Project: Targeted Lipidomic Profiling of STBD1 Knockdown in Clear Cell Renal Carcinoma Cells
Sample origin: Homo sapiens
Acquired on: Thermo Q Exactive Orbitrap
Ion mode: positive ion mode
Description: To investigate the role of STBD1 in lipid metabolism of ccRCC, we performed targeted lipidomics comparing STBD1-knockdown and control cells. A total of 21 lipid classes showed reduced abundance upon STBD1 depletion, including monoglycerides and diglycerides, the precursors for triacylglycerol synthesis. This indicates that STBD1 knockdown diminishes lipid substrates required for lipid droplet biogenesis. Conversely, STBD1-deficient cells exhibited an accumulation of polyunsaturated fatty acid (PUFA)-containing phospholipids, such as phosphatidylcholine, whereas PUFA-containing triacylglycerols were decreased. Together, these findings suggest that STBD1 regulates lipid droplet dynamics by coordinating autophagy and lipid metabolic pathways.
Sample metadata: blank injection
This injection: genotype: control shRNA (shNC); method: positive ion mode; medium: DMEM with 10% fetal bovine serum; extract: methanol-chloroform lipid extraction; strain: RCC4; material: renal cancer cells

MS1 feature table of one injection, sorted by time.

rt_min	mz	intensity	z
20.01	381.2977	1.3e5	1
20.01	353.2666	8.9e4	-
20.01	208.8910	3.7e4	-
20.01	390.7986	1.9e4	-
20.06	266.8495	2.8e4	-
20.11	382.7670	2.0e4	-
20.14	400.8275	3.4e4	-
20.14	402.8245	3.1e4	-
20.16	468.8152	2.1e4	-
20.16	310.2360	2.0e4	-
20.16	274.8812	1.9e4	-
20.19	392.7957	2.7e4	-
20.22	407.3331	4.5e4	-
20.25	206.8940	5.2e4	-
20.25	264.8525	2.9e4	-
20.27	218.9197	6.6e4	-
20.27	459.2493	4.7e4	1
20.27	474.2858	2.5e4	-
20.27	291.8715	2.2e4	-
20.27	233.1536	2.0e4	-
20.27	420.8983	1.9e4	-
20.27	460.7832	1.8e4	-
20.30	250.9878	2.0e5	-
20.30	334.8371	2.0e4	-
20.33	338.0926	3.5e5	1
20.33	272.9697	1.5e5	-
20.33	265.0035	4.2e4	-
20.33	469.2244	4.1e4	-
20.33	324.0770	2.7e4	-
20.33	262.0503	2.3e4	-
20.33	332.8399	1.9e4	-
20.35	425.1976	2.3e5	1
20.35	411.1820	3.1e4	-
20.35	410.1616	3.1e4	-
20.35	427.8467	1.8e4	-
20.35	310.9256	1.8e4	-
20.38	473.2651	1.7e5	1
20.38	455.2085	4.1e4	-
20.38	309.0409	3.6e4	-
20.38	467.2450	3.4e4	-
20.38	277.9102	3.4e4	-
20.38	335.9784	2.4e4	-
20.41	216.9227	2.1e5	-
20.41	342.8688	3.9e4	-
20.41	685.4362	3.9e4	1
20.41	345.8977	3.6e4	-
20.41	304.3000	3.6e4	-
20.41	438.1974	2.9e4	-
20.41	344.8658	2.2e4	-
20.43	410.8565	7.3e4	-
20.43	413.2665	5.5e4	-
20.43	243.9417	4.7e4	-
20.43	546.8315	4.1e4	-
20.43	478.8441	4.0e4	-
20.43	412.8534	3.4e4	-
20.43	480.8411	2.5e4	-
20.43	284.9101	2.4e4	-
20.46	352.8976	1.5e5	-
20.46	365.1057	8.7e4	-
20.46	295.9567	6.1e4	-
20.46	682.8063	5.0e4	-
20.46	261.1309	3.9e4	-
20.46	614.8189	3.7e4	-
20.46	256.2997	3.6e4	-
20.46	310.0087	3.4e4	-
20.46	379.9166	2.7e4	-
20.46	422.3032	2.6e4	-
20.46	886.7694	2.6e4	-
20.46	305.1572	2.5e4	-
20.46	548.8282	2.5e4	-
20.46	684.8045	2.3e4	-
20.46	413.8853	2.2e4	-
20.46	505.8632	2.1e4	-
20.46	616.8160	2.1e4	-
20.46	617.8482	1.9e4	-
20.49	850.7177	3.9e5	1
20.49	885.8589	3.3e5	1
20.49	803.7828	3.0e5	1
20.49	750.7567	2.4e5	1
20.49	494.0253	2.4e5	-
20.49	679.7192	2.2e5	1
20.49	402.3951	2.1e5	-
20.49	833.8296	2.0e5	1
20.49	825.7661	1.7e5	-
20.49	420.8851	1.7e5	-
20.49	987.0434	1.6e5	1
20.49	758.7595	1.5e5	-
20.49	836.8286	1.4e5	1
20.49	732.7455	1.3e5	1
20.49	819.7786	1.3e5	1
20.49	692.8352	1.3e5	1
20.49	877.8554	1.2e5	-
20.49	529.5442	1.1e5	-
20.49	488.8727	1.0e5	-
20.49	766.7513	1.0e5	-
20.49	1059.0864	8.7e4	-
20.49	512.0257	8.3e4	2
20.49	242.9255	8.0e4	-
20.49	896.7986	7.0e4	-
20.49	968.7991	6.8e4	-
20.49	583.0391	6.0e4	-
20.49	354.8946	5.2e4	-
20.49	242.1206	5.1e4	-
20.49	787.7887	5.0e4	-
20.49	378.9005	4.9e4	-
20.49	750.7931	4.3e4	-
20.49	762.8217	3.9e4	-
20.49	490.8698	3.9e4	-
20.49	719.8542	3.7e4	-
20.49	777.8126	3.6e4	-
20.49	583.8800	3.5e4	-
20.49	516.4259	3.5e4	-
20.49	465.4531	3.3e4	-
20.49	954.7570	2.9e4	-
20.49	273.1847	2.6e4	-
20.49	443.3349	2.6e4	-
20.49	544.8928	2.4e4	-
20.49	787.8419	2.4e4	-
20.49	515.8922	2.2e4	-
20.49	845.7990	2.1e4	-
20.49	437.8754	2.1e4	-
20.49	281.1747	2.0e4	-
20.49	549.8606	2.0e4	-
20.51	537.5218	3.6e5	1
20.51	402.4131	2.4e5	-
20.51	803.8195	1.7e5	-
20.51	965.8010	1.6e5	-
20.51	564.4707	1.6e5	2
20.51	559.5034	1.6e5	-
20.51	624.8478	1.2e5	-
20.51	556.8603	1.2e5	-
20.51	424.8972	8.5e4	-
20.51	551.5025	8.2e4	1
20.51	807.8162	6.2e4	-
20.51	422.8820	6.2e4	-
20.51	446.8881	6.0e4	-
20.51	447.9045	5.5e4	-
20.51	560.8728	5.3e4	-
20.51	830.8074	4.8e4	-
20.51	480.4640	4.5e4	-
20.51	232.1157	3.8e4	-
20.51	258.0976	3.6e4	-
20.51	514.8758	3.5e4	-
20.51	786.8256	3.3e4	-
20.51	718.8379	3.3e4	-
20.51	651.8669	3.1e4	-
20.51	822.7958	3.1e4	-
20.51	650.8505	2.9e4	-
20.51	582.8633	2.6e4	-
20.51	279.1955	2.3e4	-
20.51	488.9560	2.1e4	-
20.51	481.8730	2.0e4	-
20.51	429.3193	1.9e4	-
20.54	566.8892	3.5e5	1
20.54	498.9015	3.4e5	1
20.54	634.8766	3.1e5	1
20.54	828.8115	8.7e4	-
20.54	1032.7739	5.6e4	-
20.54	1100.7600	4.5e4	-
20.54	696.8470	4.5e4	-
20.54	628.8600	4.2e4	-
20.54	558.8572	4.1e4	-
20.54	898.7964	3.0e4	-
20.54	399.3086	2.1e4	-
20.54	414.2698	1.9e4	-
20.54	923.8153	1.9e4	-
20.57	702.8640	3.3e5	1
20.57	770.8516	2.8e5	1
20.57	838.8391	2.6e5	1
20.57	906.8268	2.0e5	1
20.57	974.8148	1.6e5	1
20.57	1042.8022	1.3e5	-
20.57	294.9392	9.8e4	-
20.57	760.8227	9.5e4	-
20.57	1110.7904	9.2e4	-
20.57	964.7854	7.0e4	-
20.57	1178.7788	6.7e4	-
20.57	492.8848	4.8e4	-
20.57	1246.7680	4.6e4	-
20.57	1314.7551	3.9e4	-
20.57	626.8450	3.8e4	-
20.57	832.8224	3.8e4	-
20.57	608.8778	3.6e4	-
20.57	764.8355	3.4e4	-
20.57	872.8357	3.1e4	-
20.57	900.8089	3.0e4	1
20.57	1382.7456	2.9e4	-
20.57	1034.7718	2.7e4	-
20.57	350.2667	2.3e4	-
20.57	854.8138	2.2e4	-
20.57	940.8236	2.2e4	-
20.57	804.8506	1.8e4	-
20.57	855.8284	1.8e4	-
20.59	437.1939	9.9e4	-
20.59	453.1681	6.6e4	1
20.59	1116.7457	2.7e4	-
20.59	540.8899	2.1e4	-
20.62	844.7954	7.5e4	-
20.62	980.7708	4.9e4	-
20.62	217.1045	4.6e4	-
